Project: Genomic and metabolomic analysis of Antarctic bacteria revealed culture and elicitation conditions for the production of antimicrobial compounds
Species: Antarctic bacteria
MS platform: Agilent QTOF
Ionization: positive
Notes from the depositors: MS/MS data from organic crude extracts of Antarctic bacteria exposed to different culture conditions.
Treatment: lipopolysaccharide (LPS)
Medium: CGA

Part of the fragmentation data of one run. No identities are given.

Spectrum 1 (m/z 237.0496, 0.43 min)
77.0366; 100.0
72.9349; 55.9
56.9420; 52.4
70.9575; 18.7
55.9331; 17.4

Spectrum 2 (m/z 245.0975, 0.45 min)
56.9644; 100.0
82.9373; 85.7
98.9346; 57.8
100.0743; 41.1
51.9393; 38.1
99.9450; 34.2
71.0093; 30.8
97.9272; 29.9
134.0929; 26.3
116.9409; 24.5
96.9378; 24.3
86.9997; 24.2
140.9428; 22.4
80.9465; 20.2
92.9011; 19.1
84.9505; 16.2
113.8964; 14.6
70.9385; 14.1
54.9854; 14.0
105.9400; 12.6
60.0773; 12.2
60.9840; 11.8
90.9035; 10.7
100.9440; 8.0
72.9316; 7.1
127.8607; 6.2
134.9510; 4.5

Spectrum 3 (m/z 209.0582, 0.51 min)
60.9857; 100.0
59.0051; 20.1
55.9339; 18.5
81.0538; 15.2
80.0488; 9.8
81.9350; 7.5
56.9411; 6.3
67.0539; 5.4
109.8909; 4.2
114.0399; 3.5
78.0318; 2.5

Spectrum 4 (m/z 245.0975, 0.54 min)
55.9278; 100.0
58.0202; 47.6
131.0451; 47.6
62.9788; 45.5
56.9328; 44.6
74.9916; 25.9
115.8934; 19.9
54.9800; 17.2
128.0438; 15.8
54.9416; 13.7
78.9911; 6.5
60.9806; 6.2
67.0502; 5.0

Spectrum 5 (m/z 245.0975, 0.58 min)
70.0631; 100.0
56.9647; 17.3
56.9393; 15.7
71.0675; 12.4
81.9342; 11.4
93.0416; 8.9
82.9357; 8.4
111.8680; 6.2
130.9206; 6.0
111.9740; 3.5
55.9330; 3.5

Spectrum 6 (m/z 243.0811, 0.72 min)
70.0630; 100.0
54.9890; 73.5
60.9893; 49.0
55.9326; 42.1
72.9355; 35.3
67.0381; 33.0
82.9764; 20.4
56.9408; 16.4
77.0382; 13.3
111.8889; 3.8

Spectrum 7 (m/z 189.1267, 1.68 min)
77.0061; 100.0
91.0162; 88.4
115.0073; 75.5
65.0112; 61.9
89.0008; 48.1
51.0029; 46.1
53.0176; 34.7
62.9964; 29.7
116.0148; 22.0
79.0208; 21.4
92.0208; 17.3
66.0137; 15.9
129.0166; 15.6
58.9682; 15.6
128.0097; 13.4
122.0038; 13.1
152.0010; 12.6
102.0026; 12.3
73.9826; 11.2
130.9992; 9.4
130.0319; 8.1
123.9839; 7.7
106.0163; 6.3
52.0108; 5.8
105.0247; 5.4
63.9982; 2.8
159.0078; 2.8

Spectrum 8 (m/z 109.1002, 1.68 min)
51.0030; 100.0
55.9117; 99.8
51.9184; 38.4
53.0169; 21.5

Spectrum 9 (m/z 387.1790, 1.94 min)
105.0575; 100.0
77.0298; 52.9
79.0446; 50.5
103.0413; 23.8
106.0604; 10.9
51.0158; 10.8
78.0324; 8.9
91.0430; 8.7
104.0441; 4.5
102.0401; 2.9
80.0479; 2.4
65.0311; 2.1

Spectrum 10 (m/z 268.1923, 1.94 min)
118.0521; 100.0
167.0535; 87.5
77.0299; 75.0
168.0600; 54.6
91.0443; 46.3
80.0402; 26.9
128.0475; 26.8
141.0537; 26.3
66.0392; 26.1
51.0174; 25.7
117.0434; 25.6
65.0321; 25.2
169.0654; 23.7
78.0360; 20.7
166.0459; 18.7
127.0408; 17.8
182.0749; 12.2
106.0540; 11.8
139.0378; 11.0
93.0483; 10.9
104.0409; 10.2
140.0333; 9.9
107.0503; 9.3
195.0684; 8.9
105.0564; 8.9
116.0369; 8.3
90.0238; 7.3
119.0514; 7.2

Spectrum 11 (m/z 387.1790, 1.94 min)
105.0586; 100.0
79.0454; 36.6
77.0301; 35.8
103.0426; 20.2
106.0620; 6.5
80.0474; 6.0
91.0438; 5.3
104.0444; 4.5
120.0774; 3.0
56.0499; 2.6
51.0188; 2.4
93.0583; 2.1

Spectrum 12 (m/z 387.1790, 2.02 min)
105.0585; 100.0
77.0300; 54.7
79.0454; 40.9
103.0432; 20.9
106.0604; 11.2
91.0429; 8.1
51.0168; 6.9
80.0478; 4.9
104.0465; 3.3
53.0332; 3.2
78.0325; 3.1
93.0605; 2.2

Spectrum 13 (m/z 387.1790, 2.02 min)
105.0584; 100.0
77.0303; 54.7
79.0462; 37.1
91.0435; 14.2
103.0439; 13.1
106.0606; 8.3
93.0592; 6.6
53.0316; 6.3
51.0164; 3.5
78.0337; 3.3
80.0496; 3.1
104.0468; 2.0

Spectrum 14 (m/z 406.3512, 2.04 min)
57.0636; 100.0
88.0693; 59.9
70.0578; 51.3
72.0708; 49.9
58.0570; 25.0
114.0830; 23.3
58.0669; 21.4
56.0495; 16.3
103.0821; 15.8
74.0476; 14.1
143.8175; 13.1
100.0602; 11.0
53.0335; 9.9
55.0436; 7.7
180.0457; 5.2
386.3789; 5.2
83.0626; 3.6

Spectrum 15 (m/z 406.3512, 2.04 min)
70.0573; 100.0
57.0645; 23.5
71.0617; 21.4
58.0585; 18.2
88.0650; 14.4
51.9315; 12.0
72.0834; 11.6
69.0632; 10.5
86.0846; 9.9
80.0467; 8.6
68.0398; 8.5
89.0624; 7.7
208.0790; 6.3
55.0491; 6.1
71.0766; 5.8
56.0424; 5.6
142.0623; 5.5
74.0507; 5.2
298.2174; 4.2
55.0382; 3.5
91.0447; 2.9
235.0986; 2.5
110.0436; 2.0

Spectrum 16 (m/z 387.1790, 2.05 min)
105.0581; 100.0
77.0307; 48.5
79.0448; 39.7
103.0426; 23.7
106.0610; 8.3
91.0444; 6.3
78.0351; 5.6
104.0450; 5.4
80.0489; 4.4
88.0113; 3.1
65.0326; 3.1
51.0147; 3.0
69.0247; 2.5
93.0597; 2.5

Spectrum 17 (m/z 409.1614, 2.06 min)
57.0655; 100.0
103.0422; 81.6
59.0420; 58.7
91.0414; 41.9
57.0251; 39.7
67.0510; 17.9
332.0688; 16.4
335.0875; 14.8
179.0678; 3.8

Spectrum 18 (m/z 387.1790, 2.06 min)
105.0581; 100.0
77.0297; 52.5
79.0448; 47.2
103.0426; 34.2
106.0619; 12.1
78.0329; 8.7
51.0155; 7.9
65.0307; 6.8
80.0465; 5.3
88.0128; 4.2
91.0448; 4.0
104.0456; 3.1

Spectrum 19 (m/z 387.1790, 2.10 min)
105.0570; 100.0
79.0448; 47.4
77.0290; 38.8
103.0420; 15.6
80.0485; 5.4
91.0469; 4.8
106.0616; 3.3
104.0492; 3.2
78.0335; 2.3

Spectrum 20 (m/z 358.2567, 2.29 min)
79.0206; 100.0
55.0309; 92.3
67.0260; 65.4
91.0159; 62.8
53.0155; 34.9
128.0098; 29.2
106.0262; 27.9
77.0056; 23.7
119.0366; 23.7
72.0165; 23.5
128.9883; 17.7
69.0402; 15.9
57.0466; 15.5
69.0011; 15.2
93.0324; 15.2
56.0326; 15.1
144.0173; 14.1
65.0120; 13.4
54.9944; 12.5
80.9994; 12.3
95.0056; 11.9
71.0216; 11.4
95.0452; 10.9
167.0165; 10.7
116.0134; 9.6
81.0368; 9.5
64.9385; 9.4
181.0140; 9.4

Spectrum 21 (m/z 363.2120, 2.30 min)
67.0248; 100.0
83.0507; 83.3
118.0134; 69.8
194.9863; 69.8
81.0309; 63.6
232.0063; 56.6
56.0270; 53.3
145.0241; 52.6
260.9801; 52.1
130.0079; 42.5
180.0060; 40.1
59.0238; 37.9
237.9993; 27.5
151.0014; 17.9
218.9723; 7.5
327.0516; 3.6

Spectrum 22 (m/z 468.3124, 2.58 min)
55.0632; 100.0
67.0664; 37.7
79.0670; 27.2
81.0835; 27.2
91.0695; 20.9
77.0501; 17.7
93.0853; 17.1
69.0805; 17.0
105.0879; 13.9
95.1013; 12.7
221.1435; 12.4
107.1075; 11.8
85.0237; 11.1
87.0401; 10.9
97.0272; 10.4
59.0580; 10.3
68.0682; 10.1
83.0994; 9.5
53.0463; 9.3
204.1142; 8.6
111.0444; 8.4
82.0866; 6.2
57.0809; 6.1
87.0536; 5.9
82.0934; 5.5
89.0327; 5.1
249.1809; 5.0
55.0253; 4.7

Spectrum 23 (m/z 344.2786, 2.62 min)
55.0312; 100.0
77.0057; 49.0
79.0209; 46.9
67.0260; 46.2
91.0159; 25.7
54.9947; 22.5
92.0185; 20.5
81.0338; 16.4
69.0393; 14.1
158.0318; 12.6
144.0254; 12.5
105.0253; 11.4
82.0356; 8.4
130.0125; 8.3
171.0313; 8.3
68.0299; 7.4
53.0150; 7.2
93.0300; 7.2
194.0110; 6.9
56.0345; 6.6
95.0482; 5.6
315.0557; 5.2
51.0020; 5.2
251.8713; 5.1
286.0285; 4.4
233.0173; 4.4
141.0073; 3.8
73.0315; 3.5

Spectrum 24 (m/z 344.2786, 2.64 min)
55.0310; 100.0
77.0061; 73.7
91.0157; 71.7
67.0264; 68.9
69.0418; 47.9
79.0218; 40.9
93.0324; 37.2
81.0353; 33.5
54.9950; 33.1
57.0454; 15.9
56.0345; 15.4
105.0237; 14.1
94.0383; 12.2
57.0091; 10.7
71.0206; 10.7
80.9990; 9.8
157.0269; 9.7
66.0137; 9.2
80.9030; 8.9
58.9868; 8.8
128.0046; 7.8
107.0401; 7.7
65.0109; 7.3
211.0426; 7.3
62.9615; 7.1
149.9780; 6.8
69.0037; 6.7
92.0185; 5.9

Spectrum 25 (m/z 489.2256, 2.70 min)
105.0592; 100.0
91.0443; 10.8
77.0299; 10.0
79.0455; 9.9
106.0619; 9.6
103.0434; 7.0
119.0358; 4.9
51.0170; 2.9
80.0482; 2.9

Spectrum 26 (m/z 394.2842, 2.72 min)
107.0467; 100.0
184.0765; 92.0
93.0470; 83.0
55.0475; 78.0
183.0709; 62.2
134.0319; 46.7
167.0516; 28.2
118.0382; 26.8
92.0386; 23.0
120.0660; 21.2
185.0819; 20.2
166.0452; 19.3
169.0679; 16.9
130.0505; 12.2
108.0479; 11.8
168.0585; 11.6
129.0504; 10.4
133.0257; 10.3
81.0491; 10.1
94.0480; 9.5
106.0368; 9.2
135.0766; 8.8
211.0598; 8.5
181.0538; 7.5
144.0624; 7.3
57.0659; 6.9
79.0422; 6.2
192.0438; 6.2

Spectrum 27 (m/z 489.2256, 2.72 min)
105.0690; 100.0
79.0538; 11.7
77.0373; 11.5
91.0529; 8.2
119.0474; 7.5
106.0724; 6.7
103.0507; 3.7
93.0696; 3.0

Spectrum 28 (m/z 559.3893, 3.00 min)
198.1266; 100.0
371.2451; 87.6
199.1329; 83.3
514.3145; 56.7
357.2291; 43.9
515.3187; 42.7
355.2076; 38.8
214.1569; 38.0
372.2484; 37.2
342.2000; 34.5
356.2216; 33.9
341.1967; 30.7
158.0951; 22.3
315.1884; 21.1
174.1272; 20.0
184.1105; 20.0
132.0774; 17.9
170.0945; 17.9
387.2720; 17.2
528.3283; 17.2
499.2892; 14.6
331.2161; 13.8
498.2908; 13.8
313.1654; 12.1
157.0857; 11.8
200.1432; 11.7
183.1007; 10.8
106.0638; 10.7

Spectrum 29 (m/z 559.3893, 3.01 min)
198.1273; 100.0
371.2474; 80.5
199.1352; 79.1
514.3143; 66.6
158.0948; 45.0
372.2527; 42.0
498.2862; 36.3
356.2221; 34.5
214.1608; 33.6
515.3144; 32.4
355.2119; 30.0
341.1957; 30.0
357.2244; 29.4
529.3337; 28.2
528.3334; 22.9
170.0930; 19.3
358.2316; 16.3
131.0824; 16.2
105.0686; 16.2
174.1261; 14.9
331.2059; 14.7
484.2571; 14.1
200.1348; 14.1
145.0847; 14.0
182.0940; 13.7
184.1076; 13.1
57.0666; 12.1
342.2021; 11.7

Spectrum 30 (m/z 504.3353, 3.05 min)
134.0949; 100.0
174.1254; 21.1
132.0790; 18.2
135.0997; 11.3
144.0798; 10.8
158.0928; 10.7
381.2331; 9.5
77.0369; 8.7
118.0664; 8.1
145.0875; 7.6
238.1539; 7.3
117.0673; 7.1
160.1089; 6.9
199.1264; 5.9
94.0608; 5.8
355.2105; 5.7
93.0668; 5.5
159.1010; 5.4
323.1454; 5.4
382.2393; 4.8
366.2006; 4.8
208.1074; 4.5
209.1150; 4.1
175.1298; 4.0
106.0633; 3.9
182.0954; 3.8
286.1426; 3.7
137.1002; 3.6

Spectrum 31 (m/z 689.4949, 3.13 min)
81.0829; 100.0
174.1558; 83.7
55.0631; 72.4
132.0996; 65.8
67.0652; 64.6
184.1346; 54.2
338.1796; 50.8
69.0816; 35.0
198.1617; 34.7
88.0333; 29.4
371.8416; 27.7
286.1497; 24.6
388.2263; 23.1
147.1428; 21.7
95.1007; 18.2
338.2215; 16.7
219.1316; 15.2
329.1946; 13.8
91.0673; 12.5
616.7941; 10.7
70.0764; 10.5
605.4509; 8.1
488.3893; 7.6
618.4534; 7.6
291.2375; 7.5
453.2433; 7.2
451.3863; 6.8
131.0962; 6.5

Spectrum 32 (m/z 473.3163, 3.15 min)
57.0694; 100.0
155.0223; 27.2
77.0372; 25.9
173.0331; 24.6
249.0637; 20.8
147.1125; 7.2
104.0619; 5.7
132.0908; 5.7
156.0271; 5.5
91.0532; 4.6
115.0504; 4.3
105.0712; 4.3
55.0536; 3.6
174.0391; 3.1
250.0686; 3.0
58.0751; 2.8
157.0277; 2.7
152.0542; 2.7
117.0703; 2.1
118.0821; 2.1
